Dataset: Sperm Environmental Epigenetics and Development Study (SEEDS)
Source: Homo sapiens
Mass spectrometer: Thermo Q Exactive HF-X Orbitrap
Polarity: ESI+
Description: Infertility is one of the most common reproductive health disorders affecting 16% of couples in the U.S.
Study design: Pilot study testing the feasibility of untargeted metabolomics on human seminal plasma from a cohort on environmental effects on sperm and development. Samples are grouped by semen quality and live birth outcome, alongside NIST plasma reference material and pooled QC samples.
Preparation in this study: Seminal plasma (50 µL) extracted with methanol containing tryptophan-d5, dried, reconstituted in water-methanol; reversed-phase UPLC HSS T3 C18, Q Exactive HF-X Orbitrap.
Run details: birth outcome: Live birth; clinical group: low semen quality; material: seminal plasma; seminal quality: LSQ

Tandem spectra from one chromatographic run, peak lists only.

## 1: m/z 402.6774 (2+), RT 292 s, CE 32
* 72.0807|21%
* 84.0811|13%
* 110.0717|11%
* 353.1390|12%
* 392.6731|9%
* 402.6753|100%
* 568.2610|9%
* 667.3336|10%
* 782.3720|25%
* 783.3782|10%

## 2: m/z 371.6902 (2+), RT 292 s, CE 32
* 72.0808|100%
* 110.0714|58%
* 127.0866|21%
* 156.0769|42%
* 186.1239|41%
* 359.5055|22%
* 359.8389|16%
* 399.6906|19%
* 449.2254|28%
* 449.7263|15%

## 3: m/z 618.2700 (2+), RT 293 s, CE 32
* 86.0968|39%
* 110.0715|45%
* 129.1028|35%
* 156.0769|16%
* 347.1667|19%
* 368.1753|13%
* 579.9515|21%
* 580.2746|23%
* 580.6050|12%
* 618.2779|100%

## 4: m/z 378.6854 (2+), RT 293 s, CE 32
* 70.0658|16%
* 72.0809|44%
* 110.0717|100%
* 239.1509|19%
* 312.1667|60%
* 326.1691|27%
* 335.1645|15%
* 369.6809|32%
* 378.6870|98%
* 514.2696|16%

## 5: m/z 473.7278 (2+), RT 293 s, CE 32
* 72.0809|67%
* 84.0445|42%
* 84.0806|30%
* 102.0552|35%
* 129.1025|95%
* 141.0660|70%
* 159.0765|100%
* 187.0717|69%
* 240.1340|31%
* 760.3848|36%

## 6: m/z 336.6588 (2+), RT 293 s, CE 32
* 60.0446|26%
* 70.0652|19%
* 72.0807|25%
* 84.0449|13%
* 105.0658|27%
* 110.0717|100%
* 156.0768|29%
* 213.0981|29%
* 310.1759|21%
* 320.8419|18%

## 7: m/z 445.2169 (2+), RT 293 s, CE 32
* 72.0809|100%
* 84.0445|39%
* 84.0808|22%
* 110.0718|25%
* 129.1025|70%
* 240.1343|22%
* 337.1514|22%
* 355.1611|64%
* 361.2078|24%
* 489.2667|20%

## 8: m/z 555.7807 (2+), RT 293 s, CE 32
* 110.0715|29%
* 141.1025|21%
* 156.0770|37%
* 169.0974|19%
* 186.1240|100%
* 214.1187|35%
* 449.2255|16%
* 555.7767|91%
* 798.3760|20%
* 897.4445|33%

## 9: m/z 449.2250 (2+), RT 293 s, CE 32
* 72.0809|68%
* 102.0549|7%
* 110.0715|49%
* 156.0770|45%
* 201.1235|19%
* 229.1183|11%
* 335.1694|14%
* 449.2253|100%
* 669.3320|7%
* 742.3714|7%

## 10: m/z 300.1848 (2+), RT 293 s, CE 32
* 70.0651|8%
* 72.0809|10%
* 86.0963|9%
* 166.1144|12%
* 175.1197|5%
* 222.6565|15%
* 243.6432|57%
* 244.1441|11%
* 282.0546|5%
* 300.1848|100%

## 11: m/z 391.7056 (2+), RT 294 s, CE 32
* 72.0808|100%
* 84.0443|25%
* 84.0809|28%
* 110.0714|28%
* 129.1030|37%
* 136.0755|34%
* 149.0234|64%
* 182.0829|23%
* 342.1554|22%
* 355.1846|20%

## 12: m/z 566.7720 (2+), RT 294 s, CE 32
* 110.0714|13%
* 156.0771|4%
* 186.1239|11%
* 214.1179|5%
* 433.7203|4%
* 489.7308|3%
* 498.2426|42%
* 498.7432|17%
* 558.2600|5%
* 566.7723|100%

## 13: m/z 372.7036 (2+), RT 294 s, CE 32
* 72.0810|100%
* 73.0846|18%
* 110.0716|57%
* 111.0751|16%
* 127.0870|20%
* 156.0769|39%
* 186.1248|27%
* 360.5081|34%
* 360.8423|21%
* 450.7294|28%

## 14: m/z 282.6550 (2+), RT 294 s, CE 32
* 110.0712|47%
* 205.1322|54%
* 219.1509|33%
* 228.1469|55%
* 251.1564|58%
* 260.1622|100%
* 282.6531|44%
* 285.0098|86%
* 300.0623|85%
* 301.0593|49%

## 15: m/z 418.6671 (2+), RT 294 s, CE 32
* 70.0659|27%
* 72.0809|49%
* 79.1564|18%
* 83.8748|18%
* 84.0447|56%
* 84.0809|56%
* 110.0711|100%
* 129.1030|38%
* 201.1251|30%
* 237.7554|21%

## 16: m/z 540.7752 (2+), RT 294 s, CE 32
* 84.0444|23%
* 86.0965|15%
* 101.0710|8%
* 110.0716|31%
* 129.1024|11%
* 130.0499|11%
* 136.0759|9%
* 201.1236|16%
* 459.2466|14%
* 540.7759|100%

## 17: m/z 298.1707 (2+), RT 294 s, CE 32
* 73.0467|3%
* 266.0219|6%
* 281.0511|14%
* 282.0517|19%
* 283.0371|6%
* 284.0312|17%
* 300.0627|100%
* 301.0600|15%

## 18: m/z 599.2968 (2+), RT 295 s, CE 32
* 110.0714|78%
* 129.1036|13%
* 136.0766|13%
* 147.0780|12%
* 169.0971|10%
* 186.1243|41%
* 201.1246|11%
* 214.1194|19%
* 599.2990|100%
* 984.4816|16%

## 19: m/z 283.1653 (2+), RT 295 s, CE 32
* 110.0716|32%
* 219.1494|32%
* 228.1553|34%
* 251.1579|51%
* 260.1622|81%
* 260.6635|21%
* 274.1599|25%
* 283.1657|100%
* 285.0099|38%
* 301.0616|23%

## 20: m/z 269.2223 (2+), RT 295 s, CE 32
* 58.0657|28%
* 81.0701|100%
* 84.0808|32%
* 99.0805|82%
* 112.1120|69%
* 202.6666|26%
* 210.0845|66%
* 260.2153|30%
* 260.7106|34%
* 269.2189|69%

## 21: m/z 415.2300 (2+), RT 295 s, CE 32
* 70.0652|9%
* 84.0445|10%
* 185.0924|20%
* 222.6564|8%
* 287.1787|12%
* 336.6746|40%
* 358.6876|9%
* 393.2168|100%
* 393.7177|31%
* 415.2295|57%

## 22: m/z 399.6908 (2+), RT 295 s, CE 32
* 72.0809|36%
* 84.0811|14%
* 86.0965|17%
* 110.0715|100%
* 129.1020|14%
* 156.0770|44%
* 201.1235|35%
* 390.6871|33%
* 399.6895|69%
* 455.5914|14%

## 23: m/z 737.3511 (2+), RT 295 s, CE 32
* 185.0920|13%
* 213.0870|6%
* 552.2964|6%
* 576.3071|7%
* 609.8036|5%
* 691.3377|6%
* 715.3818|25%
* 715.8476|100%
* 819.4398|4%
* 947.4910|4%

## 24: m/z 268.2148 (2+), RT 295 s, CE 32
* 81.0700|23%
* 84.0808|7%
* 99.0806|19%
* 107.0106|6%
* 112.1122|16%
* 201.6594|6%
* 209.0785|100%
* 210.0835|8%
* 210.1729|6%
* 268.2153|12%

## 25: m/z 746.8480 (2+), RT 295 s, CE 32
* 110.0712|29%
* 129.1017|15%
* 247.0945|8%
* 552.2903|9%
* 576.2988|9%
* 674.3389|17%
* 674.8242|7%
* 691.3326|9%
* 746.8549|100%
* 819.4335|7%

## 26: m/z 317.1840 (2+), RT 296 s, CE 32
* 110.0710|62%
* 153.0409|87%
* 235.6634|98%
* 236.1673|48%
* 258.6650|46%
* 271.0927|70%
* 284.6588|69%
* 293.6566|100%
* 299.1937|38%
* 307.6571|84%

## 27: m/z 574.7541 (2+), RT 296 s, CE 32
* 84.0447|38%
* 84.0804|37%
* 86.0969|24%
* 110.0715|100%
* 129.1026|36%
* 130.0504|15%
* 136.0771|25%
* 147.0778|20%
* 201.1243|23%
* 566.2554|14%

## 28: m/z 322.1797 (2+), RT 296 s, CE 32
* 70.0653|11%
* 72.6699|11%
* 84.0444|19%
* 98.0970|20%
* 176.0939|13%
* 218.8667|24%
* 243.6430|51%
* 300.1849|100%
* 300.6885|19%
* 337.3904|12%

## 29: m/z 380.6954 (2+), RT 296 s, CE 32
* 70.0290|30%
* 72.0809|100%
* 84.0813|16%
* 129.1023|68%
* 226.1192|19%
* 239.1516|21%
* 240.1369|22%
* 244.1296|15%
* 472.2423|15%
* 489.2668|17%

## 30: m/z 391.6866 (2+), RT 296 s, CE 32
* 71.0855|11%
* 149.0240|100%
* 167.0352|15%
* 230.1394|12%
* 255.1701|8%
* 307.1673|21%
* 337.1744|8%
* 355.1855|28%
* 356.1928|8%
* 373.1947|11%

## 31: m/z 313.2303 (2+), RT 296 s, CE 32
* 91.0545|16%
* 149.0238|8%
* 277.1257|5%
* 281.0496|20%
* 283.0326|8%
* 295.1367|10%
* 297.0456|7%
* 299.0617|100%
* 299.1395|3%
* 300.0661|6%

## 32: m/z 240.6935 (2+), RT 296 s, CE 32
* 58.0654|14%
* 167.1304|13%
* 174.1388|10%
* 214.1698|48%
* 214.6715|12%
* 222.6833|28%
* 223.1755|100%
* 223.6768|22%
* 231.6885|35%
* 232.1868|13%

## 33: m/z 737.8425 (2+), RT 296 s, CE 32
* 129.1021|6%
* 185.0924|17%
* 213.0867|7%
* 552.2933|7%
* 576.3120|7%
* 609.8111|5%
* 691.3355|7%
* 715.8501|100%
* 716.3368|42%
* 819.4260|5%

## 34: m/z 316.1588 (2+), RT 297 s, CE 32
* 110.0714|40%
* 152.0569|32%
* 226.1557|62%
* 235.1638|79%
* 235.6629|28%
* 258.1652|35%
* 284.1511|59%
* 293.1541|91%
* 307.1542|57%
* 316.1616|100%

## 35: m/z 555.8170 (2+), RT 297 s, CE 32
* 84.0445|63%
* 84.0806|19%
* 86.0965|45%
* 110.0715|86%
* 129.1026|28%
* 130.0505|39%
* 147.0769|30%
* 201.1234|100%
* 659.0161|19%
* 692.3533|20%

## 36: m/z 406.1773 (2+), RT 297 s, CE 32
* 60.0448|35%
* 84.0807|53%
* 86.0965|37%
* 88.0391|26%
* 106.0500|100%
* 110.0719|80%
* 120.0813|99%
* 129.1025|49%
* 156.0773|38%
* 201.1245|29%

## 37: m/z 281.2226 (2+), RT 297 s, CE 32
* 112.1123|4%
* 153.0422|12%
* 265.0185|8%
* 266.9960|6%
* 272.7072|7%
* 281.2237|10%
* 283.0301|19%
* 299.0620|100%
* 299.1410|3%
* 300.0636|6%

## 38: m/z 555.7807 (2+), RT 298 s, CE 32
* 84.0446|65%
* 84.0806|24%
* 86.0965|48%
* 101.0708|21%
* 110.0716|100%
* 129.1023|29%
* 130.0501|38%
* 147.0763|33%
* 201.1240|95%
* 692.3697|19%

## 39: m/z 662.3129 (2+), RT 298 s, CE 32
* 129.1022|21%
* 130.0501|44%
* 136.0759|100%
* 147.0765|71%
* 217.0828|18%
* 221.0923|27%
* 234.1086|77%
* 662.3154|70%
* 1090.5161|30%
* 1177.5632|15%

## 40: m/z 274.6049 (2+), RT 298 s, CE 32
* 84.0446|30%
* 86.0965|43%
* 107.0491|65%
* 136.0757|73%
* 237.0891|66%
* 243.0900|22%
* 247.1067|33%
* 252.0942|100%
* 252.5959|19%
* 274.6053|73%

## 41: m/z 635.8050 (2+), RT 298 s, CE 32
* 110.0715|65%
* 141.1028|14%
* 169.0971|14%
* 186.1244|63%
* 214.1178|23%
* 539.7650|13%
* 583.2777|13%
* 613.2462|16%
* 635.8077|100%
* 843.3928|14%

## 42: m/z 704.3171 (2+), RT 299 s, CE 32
* 101.0707|42%
* 102.0552|63%
* 110.0712|86%
* 129.1027|100%
* 130.0499|41%
* 193.0829|38%
* 216.0981|40%
* 240.1332|34%
* 259.0922|49%
* 355.1638|36%

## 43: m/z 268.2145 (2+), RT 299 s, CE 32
* 58.0655|4%
* 81.0699|9%
* 84.0809|4%
* 99.0805|9%
* 107.0103|5%
* 112.1126|8%
* 201.6598|4%
* 209.0785|100%
* 259.7041|5%
* 268.2140|7%

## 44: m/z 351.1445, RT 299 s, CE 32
* 315.1248|1%
* 333.1350|5%
* 351.1446|100%

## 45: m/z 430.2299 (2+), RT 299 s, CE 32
* 72.0810|100%
* 84.0807|15%
* 86.0963|15%
* 110.0713|46%
* 129.1027|17%
* 171.1492|72%
* 199.1447|25%
* 201.1222|15%
* 532.2785|16%
* 661.3181|46%

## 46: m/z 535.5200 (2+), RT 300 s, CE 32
* 84.0445|61%
* 84.0808|33%
* 86.0965|100%
* 101.0712|27%
* 102.0551|31%
* 110.0715|68%
* 129.1023|34%
* 130.0503|24%
* 147.0764|28%
* 185.1649|50%

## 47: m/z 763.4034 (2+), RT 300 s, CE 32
* 110.0715|10%
* 129.1024|14%
* 147.0766|5%
* 171.1493|6%
* 606.8242|5%
* 633.8256|7%
* 681.3607|8%
* 690.3695|8%
* 690.8671|6%
* 763.4066|100%

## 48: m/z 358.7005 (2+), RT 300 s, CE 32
* 72.0809|100%
* 110.0713|13%
* 136.0757|15%
* 171.1494|57%
* 187.1092|10%
* 199.1447|14%
* 274.1880|13%
* 287.1352|8%
* 403.2312|33%
* 518.2576|39%

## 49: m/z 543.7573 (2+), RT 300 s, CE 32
* 84.0445|41%
* 129.1024|37%
* 130.0500|75%
* 147.0766|100%
* 209.0554|30%
* 227.0660|43%
* 234.1086|62%
* 284.0874|31%
* 355.1613|45%
* 383.1565|27%

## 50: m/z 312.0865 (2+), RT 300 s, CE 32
* 91.0553|8%
* 120.0813|14%
* 130.0654|7%
* 145.0737|15%
* 174.0922|9%
* 248.1269|47%
* 276.1233|58%
* 281.0552|7%
* 294.1341|100%
* 299.0630|20%

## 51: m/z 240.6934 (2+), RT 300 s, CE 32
* 181.9176|17%
* 214.1701|20%
* 222.6803|19%
* 223.1082|15%
* 223.1760|57%
* 223.6757|17%
* 226.0464|36%
* 227.0207|100%
* 229.0019|95%
* 243.0205|41%

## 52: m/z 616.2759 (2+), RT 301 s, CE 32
* 86.0964|77%
* 101.0711|44%
* 110.0724|100%
* 129.1034|49%
* 130.0503|56%
* 147.0755|73%
* 185.0926|98%
* 213.0885|42%
* 234.1080|68%
* 403.2329|47%

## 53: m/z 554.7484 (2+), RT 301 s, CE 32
* 84.0444|24%
* 101.0712|29%
* 110.0715|22%
* 130.0501|31%
* 147.0766|34%
* 187.1442|97%
* 501.2480|23%
* 554.7468|100%
* 667.9910|44%
* 668.3238|44%

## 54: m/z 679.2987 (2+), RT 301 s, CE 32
* 110.0719|29%
* 539.7730|7%
* 615.3049|25%
* 615.8027|8%
* 621.2949|8%
* 621.8081|7%
* 630.3109|100%
* 630.8113|45%
* 664.6095|7%
* 679.3042|44%

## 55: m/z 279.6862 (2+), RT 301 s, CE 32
* 84.0806|4%
* 120.0810|8%
* 149.0240|21%
* 183.1495|5%
* 206.1520|25%
* 206.6529|5%
* 215.0850|3%
* 221.0182|4%
* 279.6865|100%
* 306.2160|6%

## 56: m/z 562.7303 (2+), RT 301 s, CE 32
* 84.0444|43%
* 84.0808|44%
* 86.0965|42%
* 101.0710|17%
* 110.0714|100%
* 129.1023|31%
* 130.0499|17%
* 136.0755|33%
* 147.0778|16%
* 562.7312|52%

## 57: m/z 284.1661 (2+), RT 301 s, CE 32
* 85.0287|16%
* 86.0965|100%
* 110.0716|44%
* 154.0851|9%
* 156.0771|84%
* 269.1643|9%
* 286.0119|19%
* 302.8116|9%
* 340.1983|8%
* 454.2430|15%

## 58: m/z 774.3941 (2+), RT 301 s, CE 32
* 110.0719|17%
* 216.0165|9%
* 607.5834|7%
* 617.8120|17%
* 665.5934|7%
* 730.4069|7%
* 765.8423|17%
* 774.3900|100%
* 1231.5535|7%
* 1419.0426|8%

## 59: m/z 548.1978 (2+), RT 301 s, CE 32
* 84.0442|32%
* 86.0963|26%
* 110.0716|100%
* 129.1025|20%
* 136.0758|37%
* 173.0927|28%
* 199.1083|30%
* 227.1033|38%
* 428.1599|71%
* 629.2162|47%

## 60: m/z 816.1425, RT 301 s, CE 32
* 72.0804|67%
* 86.0963|69%
* 110.0709|100%
* 136.0750|44%
* 185.1658|47%
* 249.1070|36%
* 302.7649|46%
* 618.9727|37%

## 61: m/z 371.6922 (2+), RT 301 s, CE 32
* 70.0654|27%
* 84.0809|31%
* 86.0967|95%
* 110.0718|72%
* 124.0758|34%
* 129.1031|46%
* 201.1237|100%
* 287.1776|28%
* 315.1779|80%
* 442.2524|46%

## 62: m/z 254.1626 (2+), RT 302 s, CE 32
* 66.0096|8%
* 87.1986|8%
* 164.2555|8%
* 185.3974|10%
* 215.4255|8%
* 230.6532|9%
* 231.1603|100%
* 231.6602|22%
* 254.1636|48%
* 302.8115|10%

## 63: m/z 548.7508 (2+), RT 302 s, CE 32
* 84.0445|27%
* 110.0715|100%
* 136.0755|38%
* 173.0928|21%
* 199.1083|26%
* 227.1022|29%
* 237.1255|16%
* 428.1633|43%
* 428.6600|20%
* 629.2141|30%

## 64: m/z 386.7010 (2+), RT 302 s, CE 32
* 70.0654|10%
* 110.0601|8%
* 128.0706|11%
* 222.6561|8%
* 230.6350|9%
* 287.1791|13%
* 308.1641|42%
* 308.6654|10%
* 364.7062|100%
* 365.2076|28%

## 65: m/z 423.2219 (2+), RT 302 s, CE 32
* 72.0809|100%
* 171.1493|68%
* 187.1073|12%
* 199.1441|21%
* 239.1511|6%
* 532.2737|23%
* 533.2719|5%
* 647.2997|39%
* 648.3000|8%
* 746.3729|5%

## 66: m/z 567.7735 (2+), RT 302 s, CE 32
* 125.0713|5%
* 173.0922|8%
* 474.2312|10%
* 489.2403|13%
* 489.7422|6%
* 530.7734|25%
* 531.2734|12%
* 545.7784|100%
* 546.2799|46%
* 567.7765|6%

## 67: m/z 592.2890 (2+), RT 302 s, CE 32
* 110.0714|67%
* 127.0868|17%
* 141.1023|23%
* 169.0973|22%
* 186.1239|100%
* 214.1186|35%
* 243.1090|11%
* 592.2903|94%
* 756.3641|15%
* 970.4624|14%

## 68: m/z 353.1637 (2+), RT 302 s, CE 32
* 56.0497|23%
* 72.0809|24%
* 74.0601|93%
* 84.0444|48%
* 90.0550|44%
* 110.0714|100%
* 237.1277|35%
* 301.1295|70%
* 353.1591|26%
* 402.1769|28%

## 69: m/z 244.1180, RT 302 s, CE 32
* 69.0700|18%
* 72.0808|8%
* 85.0289|5%
* 86.0965|15%
* 102.0555|3%
* 129.1028|6%
* 130.0500|50%
* 142.0504|6%
* 198.1126|100%
* 244.1214|96%

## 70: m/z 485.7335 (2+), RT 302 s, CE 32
* 72.0809|48%
* 110.0714|100%
* 312.1667|14%
* 369.6801|18%
* 378.6855|47%
* 379.1869|14%
* 419.2144|20%
* 433.2119|13%
* 476.7283|15%
* 485.7333|91%

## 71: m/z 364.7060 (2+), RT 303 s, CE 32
* 70.0653|49%
* 86.0965|10%
* 128.0708|10%
* 229.1548|8%
* 230.6351|9%
* 287.1786|13%
* 308.1642|40%
* 308.6654|10%
* 364.7062|100%
* 500.2194|9%

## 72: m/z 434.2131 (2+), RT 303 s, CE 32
* 72.0809|19%
* 84.0806|5%
* 86.0960|8%
* 110.0715|36%
* 187.1084|5%
* 201.1251|11%
* 419.7171|13%
* 434.2128|100%
* 532.2773|15%
* 845.4318|9%

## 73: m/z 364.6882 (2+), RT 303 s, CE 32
* 70.0653|100%
* 86.0964|18%
* 112.0873|14%
* 128.0712|14%
* 229.1546|20%
* 230.6351|16%
* 287.1794|23%
* 308.1640|69%
* 308.6669|17%
* 500.2193|24%

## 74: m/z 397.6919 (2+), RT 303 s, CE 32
* 72.0808|43%
* 86.0967|10%
* 110.0716|51%
* 111.0745|12%
* 186.1236|17%
* 310.1487|18%
* 375.6969|100%
* 376.1971|30%
* 385.5185|13%
* 488.2412|12%

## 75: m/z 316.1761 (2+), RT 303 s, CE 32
* 72.0809|15%
* 84.0815|24%
* 110.0713|68%
* 153.0408|100%
* 199.1476|41%
* 302.0597|20%
* 312.1660|20%
* 324.1590|16%
* 461.3080|17%
* 479.3066|29%

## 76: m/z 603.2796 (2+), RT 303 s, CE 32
* 110.0714|11%
* 186.1238|10%
* 450.1970|6%
* 482.2281|4%
* 536.7614|5%
* 550.7624|7%
* 551.2586|5%
* 594.2776|4%
* 594.7695|7%
* 603.2809|100%

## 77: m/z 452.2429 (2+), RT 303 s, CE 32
* 74.0602|32%
* 84.0447|30%
* 84.0810|36%
* 129.1025|67%
* 140.0707|34%
* 201.1239|27%
* 203.1027|100%
* 231.0982|64%
* 332.1956|29%
* 673.3872|46%

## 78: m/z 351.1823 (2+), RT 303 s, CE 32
* 55.0542|15%
* 72.0809|100%
* 110.0714|87%
* 112.0861|17%
* 272.6448|37%
* 294.6400|16%
* 329.1873|53%
* 329.6883|17%
* 333.1334|15%
* 369.6779|16%

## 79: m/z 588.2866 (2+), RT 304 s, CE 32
* 112.0872|2%
* 126.0545|2%
* 129.0659|2%
* 171.0769|3%
* 222.6553|4%
* 287.1762|2%
* 522.7402|2%
* 531.7449|19%
* 532.2448|8%
* 588.2870|100%

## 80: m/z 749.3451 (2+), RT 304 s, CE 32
* 129.1025|25%
* 136.0759|100%
* 193.0814|23%
* 216.0978|35%
* 221.0929|25%
* 303.1309|18%
* 653.3085|17%
* 740.8321|22%
* 749.3507|67%
* 1090.5210|23%

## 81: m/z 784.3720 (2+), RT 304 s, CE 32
* 129.1025|37%
* 136.0758|100%
* 221.0922|30%
* 477.2434|31%
* 552.2922|24%
* 576.3139|49%
* 691.3399|38%
* 819.4381|35%
* 947.5002|38%
* 1103.5952|20%

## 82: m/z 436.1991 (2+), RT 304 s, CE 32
* 110.0714|89%
* 187.1082|18%
* 312.1679|8%
* 369.6802|33%
* 370.1802|10%
* 378.6850|19%
* 383.6776|18%
* 427.1935|20%
* 436.1986|100%
* 629.2891|9%

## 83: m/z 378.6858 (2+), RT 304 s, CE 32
* 72.0809|24%
* 110.0715|100%
* 239.1507|16%
* 312.1669|47%
* 326.1632|19%
* 335.1700|14%
* 369.6802|31%
* 370.1784|11%
* 378.6863|90%
* 514.2622|12%

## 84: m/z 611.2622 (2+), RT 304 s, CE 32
* 110.0715|17%
* 186.1242|9%
* 340.1591|9%
* 361.1691|8%
* 558.7438|7%
* 559.2444|4%
* 602.2590|16%
* 602.7527|15%
* 603.2395|4%
* 611.2640|100%

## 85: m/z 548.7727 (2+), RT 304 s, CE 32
* 110.0714|31%
* 127.0867|16%
* 141.1023|21%
* 156.0769|37%
* 169.0973|21%
* 186.1238|100%
* 214.1185|34%
* 548.7729|64%
* 669.3315|16%
* 883.4282|18%

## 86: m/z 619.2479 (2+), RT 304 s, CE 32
* 110.0717|51%
* 141.1022|16%
* 186.1242|56%
* 214.1188|27%
* 552.7253|14%
* 566.7264|25%
* 587.7451|23%
* 610.2418|41%
* 610.7413|29%
* 619.2487|100%

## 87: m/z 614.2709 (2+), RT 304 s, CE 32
* 110.0714|6%
* 186.1240|14%
* 214.1185|5%
* 450.1954|6%
* 561.7438|5%
* 587.2319|5%
* 596.2372|7%
* 605.2645|14%
* 605.7530|11%
* 614.2766|100%

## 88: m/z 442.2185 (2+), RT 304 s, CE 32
* 72.0809|100%
* 110.0714|87%
* 156.0770|71%
* 187.1079|15%
* 215.1028|9%
* 239.1510|11%
* 335.1694|77%
* 335.6707|19%
* 442.2172|99%
* 486.2662|7%

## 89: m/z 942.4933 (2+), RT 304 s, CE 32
* 239.1503|100%
* 256.1769|42%
* 747.9034|42%
* 812.4249|32%
* 869.9283|27%
* 933.4745|36%
* 933.9690|62%
* 934.4631|38%
* 1009.5435|30%
* 1229.6382|29%

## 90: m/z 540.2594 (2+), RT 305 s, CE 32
* 84.0810|17%
* 86.0965|19%
* 100.0757|16%
* 110.0715|100%
* 129.1024|17%
* 156.0770|21%
* 529.0162|17%
* 529.2673|21%
* 529.5172|14%
* 540.2608|47%

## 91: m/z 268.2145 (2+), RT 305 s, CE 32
* 70.0654|8%
* 81.0703|9%
* 110.0715|7%
* 112.1126|7%
* 141.1027|25%
* 156.0771|8%
* 169.0968|22%
* 209.0784|100%
* 259.7048|7%
* 268.2179|10%

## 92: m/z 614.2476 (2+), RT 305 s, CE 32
* 110.0715|94%
* 129.1020|49%
* 186.1224|100%
* 255.1105|61%
* 450.1954|49%
* 500.2232|54%
* 596.2415|51%
* 597.2443|51%
* 605.2538|63%
* 605.7604|89%

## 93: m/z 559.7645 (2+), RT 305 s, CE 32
* 110.0714|10%
* 156.0768|5%
* 186.1239|11%
* 214.1192|4%
* 426.7123|4%
* 450.1967|6%
* 491.2342|36%
* 491.7357|16%
* 551.2487|5%
* 559.7643|100%

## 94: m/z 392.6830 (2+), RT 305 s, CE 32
* 72.0809|12%
* 110.0714|71%
* 156.0769|46%
* 187.1078|20%
* 241.1295|6%
* 335.1692|37%
* 335.6712|8%
* 369.6795|6%
* 392.6825|100%
* 629.2881|6%

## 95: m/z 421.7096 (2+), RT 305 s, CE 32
* 70.0653|100%
* 87.0554|25%
* 88.0395|10%
* 182.0816|6%
* 184.0720|7%
* 229.1544|34%
* 413.1971|7%
* 580.2148|8%
* 597.2380|11%
* 614.2751|20%

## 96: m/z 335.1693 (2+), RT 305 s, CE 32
* 72.0809|24%
* 110.0714|72%
* 156.0770|40%
* 239.1504|17%
* 241.1291|6%
* 256.1767|6%
* 312.1664|12%
* 335.1705|100%
* 486.2680|11%
* 514.2623|10%

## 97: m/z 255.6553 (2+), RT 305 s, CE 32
* 84.0444|29%
* 86.0965|49%
* 110.0714|54%
* 156.0769|100%
* 196.1447|18%
* 197.1284|37%
* 224.1414|14%
* 246.6499|46%
* 247.1477|13%
* 269.1600|32%

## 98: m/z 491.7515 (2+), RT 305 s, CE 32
* 72.0809|87%
* 110.0715|31%
* 156.0770|37%
* 171.1493|44%
* 199.1441|12%
* 335.1696|16%
* 442.2174|10%
* 491.7516|100%
* 669.3320|11%
* 784.3603|20%

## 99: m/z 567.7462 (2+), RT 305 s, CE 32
* 110.0714|27%
* 186.1240|9%
* 340.1581|20%
* 361.1690|17%
* 499.2180|19%
* 545.7780|27%
* 546.2812|12%
* 558.7481|14%
* 559.2374|16%
* 567.7473|100%

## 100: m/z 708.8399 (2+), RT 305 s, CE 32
* 129.1023|6%
* 270.1089|6%
* 327.1291|10%
* 576.3114|7%
* 678.3352|7%
* 686.8449|100%
* 687.3423|44%
* 691.3369|7%
* 708.8392|8%
* 947.4970|7%
